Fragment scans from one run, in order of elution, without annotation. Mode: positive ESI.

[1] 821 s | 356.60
| Peak m/z | RelativeIntensity |
| --- | --- |
| 75.026 | 984 |
| 118.032 | 414 |
| 256.208 | 999 |
| 256.219 | 471 |
| 257.209 | 241 |
| 274.217 | 258 |
| 274.221 | 315 |
| 286.218 | 581 |
| 286.227 | 336 |
| 352.284 | 236 |

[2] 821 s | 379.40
| Peak m/z | RelativeIntensity |
| --- | --- |
| 75.024 | 853 |
| 117.072 | 216 |
| 118.031 | 347 |
| 256.210 | 705 |
| 274.217 | 272 |
| 286.220 | 601 |
| 287.219 | 251 |
| 328.264 | 217 |
| 368.264 | 999 |
| 369.260 | 346 |

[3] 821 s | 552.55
| Peak m/z | RelativeIntensity |
| --- | --- |
| 75.026 | 179 |
| 89.059 | 163 |
| 117.072 | 355 |
| 133.087 | 242 |
| 286.218 | 999 |
| 287.226 | 240 |
| 328.264 | 369 |
| 346.273 | 424 |
| 368.253 | 137 |
| 368.264 | 164 |

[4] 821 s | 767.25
| Peak m/z | RelativeIntensity |
| --- | --- |
| 117.072 | 117 |
| 286.218 | 114 |
| 328.266 | 999 |
| 329.269 | 185 |
| 346.276 | 119 |
| 368.261 | 138 |

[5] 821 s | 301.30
| Peak m/z | RelativeIntensity |
| --- | --- |
| 75.026 | 999 |
| 76.028 | 48 |
| 117.072 | 70 |
| 242.230 | 153 |
| 258.188 | 70 |
| 286.218 | 950 |
| 286.235 | 154 |
| 287.226 | 269 |
| 288.219 | 85 |

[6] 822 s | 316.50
| Peak m/z | RelativeIntensity |
| --- | --- |
| 74.042 | 149 |
| 75.027 | 999 |
| 76.025 | 124 |
| 117.074 | 137 |
| 118.031 | 451 |
| 256.213 | 799 |
| 257.212 | 174 |
| 258.185 | 242 |
| 274.212 | 163 |
| 274.222 | 238 |

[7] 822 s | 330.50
| Peak m/z | RelativeIntensity |
| --- | --- |
| 75.025 | 999 |
| 76.028 | 239 |
| 77.024 | 86 |
| 117.072 | 281 |
| 118.074 | 43 |
| 242.230 | 167 |
| 243.232 | 129 |
| 286.218 | 339 |
| 287.221 | 153 |
| 328.267 | 81 |

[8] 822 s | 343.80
| Peak m/z | RelativeIntensity |
| --- | --- |
| 75.026 | 999 |
| 76.025 | 43 |
| 117.072 | 180 |
| 242.228 | 91 |
| 286.218 | 512 |
| 287.221 | 359 |

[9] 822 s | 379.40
| Peak m/z | RelativeIntensity |
| --- | --- |
| 75.025 | 721 |
| 117.071 | 237 |
| 118.033 | 226 |
| 256.208 | 641 |
| 274.215 | 197 |
| 274.229 | 160 |
| 286.218 | 466 |
| 287.226 | 171 |
| 368.258 | 999 |
| 369.261 | 276 |

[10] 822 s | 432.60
| Peak m/z | RelativeIntensity |
| --- | --- |
| 75.024 | 263 |
| 87.045 | 183 |
| 89.059 | 183 |
| 133.011 | 213 |
| 133.084 | 168 |
| 149.045 | 999 |
| 150.042 | 198 |
| 286.221 | 183 |
| 360.228 | 522 |
| 361.244 | 183 |

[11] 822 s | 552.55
| Peak m/z | RelativeIntensity |
| --- | --- |
| 75.026 | 268 |
| 89.059 | 169 |
| 117.072 | 442 |
| 133.087 | 216 |
| 286.221 | 999 |
| 287.221 | 223 |
| 328.267 | 332 |
| 346.276 | 384 |
| 368.256 | 168 |
| 371.220 | 144 |

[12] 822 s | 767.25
| Peak m/z | RelativeIntensity |
| --- | --- |
| 117.074 | 113 |
| 286.218 | 75 |
| 328.267 | 999 |
| 329.272 | 195 |
| 330.268 | 43 |
| 346.276 | 145 |
| 368.258 | 116 |

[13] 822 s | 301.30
| Peak m/z | RelativeIntensity |
| --- | --- |
| 75.026 | 999 |
| 76.026 | 60 |
| 88.056 | 42 |
| 117.074 | 50 |
| 242.228 | 195 |
| 243.230 | 56 |
| 258.190 | 51 |
| 286.221 | 959 |
| 287.221 | 266 |
| 288.221 | 67 |

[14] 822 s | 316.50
| Peak m/z | RelativeIntensity |
| --- | --- |
| 74.044 | 166 |
| 75.026 | 999 |
| 75.032 | 224 |
| 117.074 | 142 |
| 118.031 | 418 |
| 256.215 | 668 |
| 257.212 | 142 |
| 258.190 | 289 |
| 272.207 | 106 |
| 274.222 | 178 |

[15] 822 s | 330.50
| Peak m/z | RelativeIntensity |
| --- | --- |
| 75.025 | 999 |
| 76.026 | 255 |
| 77.023 | 108 |
| 117.072 | 245 |
| 242.230 | 175 |
| 286.218 | 368 |
| 287.221 | 150 |
| 288.219 | 89 |
| 288.224 | 72 |
| 328.267 | 83 |

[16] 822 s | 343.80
| Peak m/z | RelativeIntensity |
| --- | --- |
| 75.026 | 999 |
| 76.026 | 44 |
| 117.072 | 189 |
| 242.228 | 84 |
| 242.232 | 102 |
| 286.218 | 529 |
| 287.219 | 177 |
| 287.224 | 179 |
| 288.219 | 42 |
| 288.224 | 46 |

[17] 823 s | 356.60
| Peak m/z | RelativeIntensity |
| --- | --- |
| 75.026 | 945 |
| 117.074 | 222 |
| 118.031 | 342 |
| 256.213 | 999 |
| 257.209 | 217 |
| 274.224 | 287 |
| 286.218 | 729 |
| 300.209 | 109 |
| 328.269 | 109 |
| 352.281 | 239 |

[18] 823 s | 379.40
| Peak m/z | RelativeIntensity |
| --- | --- |
| 75.026 | 999 |
| 117.072 | 269 |
| 118.031 | 405 |
| 256.206 | 638 |
| 257.212 | 210 |
| 274.222 | 400 |
| 286.221 | 586 |
| 287.224 | 326 |
| 368.264 | 840 |
| 369.266 | 286 |

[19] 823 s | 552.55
| Peak m/z | RelativeIntensity |
| --- | --- |
| 75.025 | 287 |
| 89.059 | 219 |
| 117.074 | 400 |
| 133.085 | 289 |
| 286.221 | 999 |
| 287.221 | 237 |
| 328.262 | 307 |
| 346.276 | 448 |
| 368.256 | 175 |
| 371.237 | 155 |

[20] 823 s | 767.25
| Peak m/z | RelativeIntensity |
| --- | --- |
| 117.072 | 116 |
| 286.218 | 86 |
| 328.264 | 999 |
| 329.267 | 199 |
| 346.276 | 158 |
| 368.256 | 75 |
| 368.261 | 72 |

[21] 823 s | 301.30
| Peak m/z | RelativeIntensity |
| --- | --- |
| 75.026 | 891 |
| 76.026 | 48 |
| 117.075 | 48 |
| 242.232 | 199 |
| 243.230 | 43 |
| 258.190 | 57 |
| 286.218 | 999 |
| 287.221 | 254 |
| 288.226 | 77 |

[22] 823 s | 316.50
| Peak m/z | RelativeIntensity |
| --- | --- |
| 74.038 | 92 |
| 75.026 | 999 |
| 76.026 | 81 |
| 117.074 | 164 |
| 118.033 | 360 |
| 256.213 | 585 |
| 257.209 | 138 |
| 258.190 | 237 |
| 272.200 | 138 |
| 274.215 | 256 |

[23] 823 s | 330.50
| Peak m/z | RelativeIntensity |
| --- | --- |
| 75.025 | 999 |
| 76.026 | 268 |
| 77.023 | 114 |
| 117.072 | 300 |
| 118.073 | 44 |
| 242.230 | 188 |
| 286.218 | 359 |
| 287.221 | 150 |
| 328.264 | 84 |

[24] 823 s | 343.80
| Peak m/z | RelativeIntensity |
| --- | --- |
| 75.026 | 999 |
| 76.026 | 49 |
| 117.072 | 234 |
| 242.232 | 105 |
| 286.218 | 558 |
| 287.221 | 183 |
| 288.222 | 43 |

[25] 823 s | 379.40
| Peak m/z | RelativeIntensity |
| --- | --- |
| 75.026 | 575 |
| 117.072 | 244 |
| 118.030 | 202 |
| 256.208 | 666 |
| 274.219 | 256 |
| 286.216 | 431 |
| 287.229 | 164 |
| 328.259 | 180 |
| 368.259 | 999 |
| 369.263 | 284 |

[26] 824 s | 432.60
| Peak m/z | RelativeIntensity |
| --- | --- |
| 75.024 | 394 |
| 117.072 | 203 |
| 133.015 | 260 |
| 133.087 | 203 |
| 149.043 | 999 |
| 286.209 | 204 |
| 286.221 | 290 |
| 328.264 | 203 |
| 360.236 | 561 |
| 361.241 | 188 |

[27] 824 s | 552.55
| Peak m/z | RelativeIntensity |
| --- | --- |
| 75.027 | 280 |
| 89.058 | 255 |
| 117.072 | 435 |
| 133.085 | 347 |
| 286.218 | 999 |
| 287.226 | 198 |
| 328.272 | 329 |
| 346.279 | 451 |
| 368.261 | 215 |
| 371.228 | 187 |

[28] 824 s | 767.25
| Peak m/z | RelativeIntensity |
| --- | --- |
| 117.074 | 125 |
| 286.221 | 83 |
| 328.267 | 999 |
| 329.272 | 197 |
| 330.266 | 43 |
| 346.276 | 140 |
| 368.259 | 124 |

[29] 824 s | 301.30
| Peak m/z | RelativeIntensity |
| --- | --- |
| 75.024 | 982 |
| 76.025 | 54 |
| 88.057 | 43 |
| 117.074 | 68 |
| 242.230 | 185 |
| 258.187 | 73 |
| 286.220 | 999 |
| 287.207 | 124 |
| 287.223 | 483 |
| 288.226 | 74 |

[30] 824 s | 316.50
| Peak m/z | RelativeIntensity |
| --- | --- |
| 74.043 | 109 |
| 75.027 | 999 |
| 76.027 | 94 |
| 117.072 | 172 |
| 118.029 | 395 |
| 256.206 | 880 |
| 257.216 | 234 |
| 258.185 | 284 |
| 258.214 | 140 |
| 274.221 | 266 |

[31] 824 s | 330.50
| Peak m/z | RelativeIntensity |
| --- | --- |
| 75.024 | 999 |
| 76.026 | 327 |
| 77.023 | 127 |
| 117.072 | 277 |
| 242.230 | 185 |
| 243.232 | 116 |
| 243.238 | 64 |
| 286.218 | 414 |
| 287.221 | 156 |
| 328.264 | 88 |

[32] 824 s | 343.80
| Peak m/z | RelativeIntensity |
| --- | --- |
| 75.024 | 999 |
| 117.072 | 218 |
| 242.232 | 110 |
| 286.218 | 614 |
| 287.219 | 202 |
| 287.223 | 179 |

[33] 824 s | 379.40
| Peak m/z | RelativeIntensity |
| --- | --- |
| 75.026 | 999 |
| 117.074 | 461 |
| 118.032 | 318 |
| 256.210 | 662 |
| 274.221 | 239 |
| 286.218 | 612 |
| 287.219 | 233 |
| 368.261 | 925 |
| 369.252 | 320 |
| 369.266 | 340 |

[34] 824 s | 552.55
| Peak m/z | RelativeIntensity |
| --- | --- |
| 75.026 | 226 |
| 89.059 | 227 |
| 117.072 | 380 |
| 133.087 | 394 |
| 286.218 | 999 |
| 287.226 | 229 |
| 327.191 | 173 |
| 328.272 | 379 |
| 346.281 | 514 |
| 371.220 | 178 |

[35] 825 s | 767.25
| Peak m/z | RelativeIntensity |
| --- | --- |
| 117.072 | 98 |
| 286.218 | 74 |
| 328.264 | 999 |
| 329.269 | 156 |
| 346.276 | 114 |
| 368.261 | 77 |

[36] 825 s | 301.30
| Peak m/z | RelativeIntensity |
| --- | --- |
| 75.027 | 875 |
| 76.027 | 64 |
| 117.072 | 61 |
| 242.230 | 150 |
| 258.190 | 50 |
| 286.221 | 999 |
| 287.221 | 240 |
| 288.224 | 59 |

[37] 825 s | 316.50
| Peak m/z | RelativeIntensity |
| --- | --- |
| 75.026 | 999 |
| 118.031 | 360 |
| 256.210 | 728 |
| 256.217 | 516 |
| 258.183 | 231 |
| 258.188 | 231 |
| 258.190 | 231 |
| 258.194 | 290 |
| 274.210 | 172 |
| 274.222 | 158 |

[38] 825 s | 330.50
| Peak m/z | RelativeIntensity |
| --- | --- |
| 75.025 | 999 |
| 76.026 | 257 |
| 77.023 | 111 |
| 117.072 | 265 |
| 242.230 | 204 |
| 286.218 | 345 |
| 287.221 | 144 |
| 288.214 | 74 |
| 288.219 | 93 |
| 328.264 | 76 |

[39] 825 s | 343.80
| Peak m/z | RelativeIntensity |
| --- | --- |
| 75.025 | 999 |
| 76.025 | 54 |
| 76.027 | 51 |
| 117.072 | 230 |
| 242.230 | 122 |
| 286.221 | 706 |
| 287.221 | 424 |
| 287.229 | 253 |
| 287.236 | 99 |
| 288.219 | 57 |

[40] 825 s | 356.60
| Peak m/z | RelativeIntensity |
| --- | --- |
| 75.026 | 999 |
| 75.032 | 181 |
| 117.074 | 246 |
| 118.033 | 418 |
| 256.215 | 920 |
| 257.216 | 170 |
| 274.215 | 252 |
| 286.221 | 728 |
| 352.276 | 136 |
| 352.292 | 147 |

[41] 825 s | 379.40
| Peak m/z | RelativeIntensity |
| --- | --- |
| 75.027 | 924 |
| 117.074 | 328 |
| 118.031 | 347 |
| 256.208 | 899 |
| 274.222 | 442 |
| 286.221 | 577 |
| 287.219 | 260 |
| 328.267 | 236 |
| 368.253 | 999 |
| 369.264 | 409 |

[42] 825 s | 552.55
| Peak m/z | RelativeIntensity |
| --- | --- |
| 89.060 | 261 |
| 117.074 | 379 |
| 133.089 | 352 |
| 177.115 | 179 |
| 286.221 | 999 |
| 287.221 | 254 |
| 327.202 | 232 |
| 328.264 | 381 |
| 346.276 | 449 |
| 347.285 | 174 |

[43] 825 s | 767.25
| Peak m/z | RelativeIntensity |
| --- | --- |
| 75.025 | 42 |
| 117.074 | 138 |
| 286.218 | 96 |
| 328.267 | 999 |
| 329.272 | 236 |
| 330.266 | 60 |
| 346.279 | 162 |
| 347.280 | 48 |
| 368.256 | 145 |
| 369.261 | 50 |

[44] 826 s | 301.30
| Peak m/z | RelativeIntensity |
| --- | --- |
| 74.042 | 43 |
| 75.026 | 945 |
| 76.026 | 63 |
| 117.073 | 71 |
| 242.228 | 173 |
| 243.232 | 52 |
| 258.190 | 61 |
| 286.221 | 999 |
| 287.224 | 336 |
| 288.221 | 77 |

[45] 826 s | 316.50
| Peak m/z | RelativeIntensity |
| --- | --- |
| 74.041 | 109 |
| 75.027 | 999 |
| 77.023 | 94 |
| 117.069 | 94 |
| 118.031 | 405 |
| 256.210 | 682 |
| 257.212 | 265 |
| 258.185 | 270 |
| 259.188 | 109 |
| 274.222 | 234 |

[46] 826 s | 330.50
| Peak m/z | RelativeIntensity |
| --- | --- |
| 75.026 | 999 |
| 76.026 | 223 |
| 77.023 | 97 |
| 117.073 | 218 |
| 242.230 | 157 |
| 286.218 | 288 |
| 287.224 | 119 |
| 288.219 | 135 |
| 328.267 | 72 |

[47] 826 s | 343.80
| Peak m/z | RelativeIntensity |
| --- | --- |
| 75.026 | 999 |
| 76.026 | 80 |
| 117.074 | 324 |
| 230.214 | 49 |
| 242.232 | 148 |
| 286.221 | 726 |
| 287.221 | 253 |
| 287.226 | 216 |
| 288.219 | 58 |

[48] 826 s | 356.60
| Peak m/z | RelativeIntensity |
| --- | --- |
| 75.027 | 953 |
| 75.033 | 127 |
| 117.071 | 202 |
| 118.033 | 445 |
| 256.210 | 999 |
| 257.214 | 229 |
| 274.224 | 295 |
| 286.223 | 374 |
| 352.276 | 210 |
| 352.286 | 199 |

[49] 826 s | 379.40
| Peak m/z | RelativeIntensity |
| --- | --- |
| 75.026 | 517 |
| 117.076 | 239 |
| 118.033 | 239 |
| 256.210 | 635 |
| 274.226 | 210 |
| 286.218 | 464 |
| 328.269 | 196 |
| 368.258 | 999 |
| 369.258 | 261 |
| 369.271 | 280 |

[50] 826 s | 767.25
| Peak m/z | RelativeIntensity |
| --- | --- |
| 117.073 | 128 |
| 286.221 | 110 |
| 328.267 | 999 |
| 329.269 | 547 |
| 330.271 | 54 |
| 346.279 | 141 |
| 352.284 | 41 |
| 368.264 | 171 |
| 369.263 | 42 |

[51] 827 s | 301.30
| Peak m/z | RelativeIntensity |
| --- | --- |
| 75.026 | 931 |
| 76.027 | 55 |
| 117.073 | 50 |
| 242.229 | 171 |
| 286.220 | 999 |
| 287.220 | 367 |
| 287.240 | 69 |
| 288.218 | 76 |
| 288.223 | 62 |
| 288.228 | 56 |

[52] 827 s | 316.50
| Peak m/z | RelativeIntensity |
| --- | --- |
| 74.042 | 110 |
| 75.024 | 999 |
| 117.075 | 126 |
| 118.031 | 447 |
| 256.205 | 841 |
| 257.208 | 189 |
| 258.187 | 158 |
| 272.199 | 110 |
| 272.211 | 110 |
| 274.218 | 221 |

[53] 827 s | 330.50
| Peak m/z | RelativeIntensity |
| --- | --- |
| 75.026 | 999 |
| 76.027 | 143 |
| 77.023 | 70 |
| 117.072 | 240 |
| 242.229 | 162 |
| 286.217 | 327 |
| 287.223 | 111 |
| 328.266 | 74 |

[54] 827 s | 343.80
| Peak m/z | RelativeIntensity |
| --- | --- |
| 75.026 | 999 |
| 76.026 | 49 |
| 117.073 | 219 |
| 242.229 | 90 |
| 286.220 | 590 |
| 287.218 | 345 |
| 287.223 | 369 |
| 288.218 | 41 |
| 288.223 | 40 |

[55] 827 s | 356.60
| Peak m/z | RelativeIntensity |
| --- | --- |
| 74.042 | 123 |
| 75.027 | 999 |
| 117.072 | 255 |
| 118.029 | 286 |
| 200.199 | 103 |
| 256.207 | 978 |
| 257.215 | 175 |
| 274.216 | 253 |
| 286.215 | 503 |
| 352.288 | 220 |

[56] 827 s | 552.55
| Peak m/z | RelativeIntensity |
| --- | --- |
| 75.026 | 261 |
| 89.059 | 252 |
| 117.073 | 333 |
| 133.085 | 343 |
| 286.220 | 999 |
| 287.223 | 201 |
| 328.268 | 400 |
| 346.275 | 392 |
| 346.286 | 386 |
| 368.252 | 159 |

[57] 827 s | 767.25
| Peak m/z | RelativeIntensity |
| --- | --- |
| 117.073 | 109 |
| 286.217 | 90 |
| 328.266 | 999 |
| 329.268 | 193 |
| 346.275 | 122 |
| 346.280 | 118 |
| 368.255 | 104 |
| 368.263 | 99 |

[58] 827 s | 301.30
| Peak m/z | RelativeIntensity |
| --- | --- |
| 75.026 | 999 |
| 76.026 | 57 |
| 77.022 | 48 |
| 88.058 | 60 |
| 242.229 | 170 |
| 243.234 | 48 |
| 258.187 | 46 |
| 286.220 | 995 |
| 287.223 | 273 |
| 288.216 | 77 |

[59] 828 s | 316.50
| Peak m/z | RelativeIntensity |
| --- | --- |
| 75.026 | 999 |
| 75.032 | 209 |
| 76.026 | 104 |
| 117.069 | 148 |
| 118.029 | 302 |
| 256.208 | 731 |
| 257.213 | 162 |
| 258.187 | 132 |
| 274.219 | 236 |
| 274.230 | 148 |

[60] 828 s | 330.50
| Peak m/z | RelativeIntensity |
| --- | --- |
| 75.026 | 999 |
| 76.026 | 200 |
| 77.023 | 76 |
| 117.072 | 235 |
| 118.074 | 40 |
| 242.229 | 118 |
| 243.232 | 48 |
| 286.218 | 276 |
| 287.221 | 107 |
| 328.266 | 67 |

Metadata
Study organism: Water
Material: drinking water passive sampler extract
Method: in-house method, reversed-phase LC-HRMS
Accession: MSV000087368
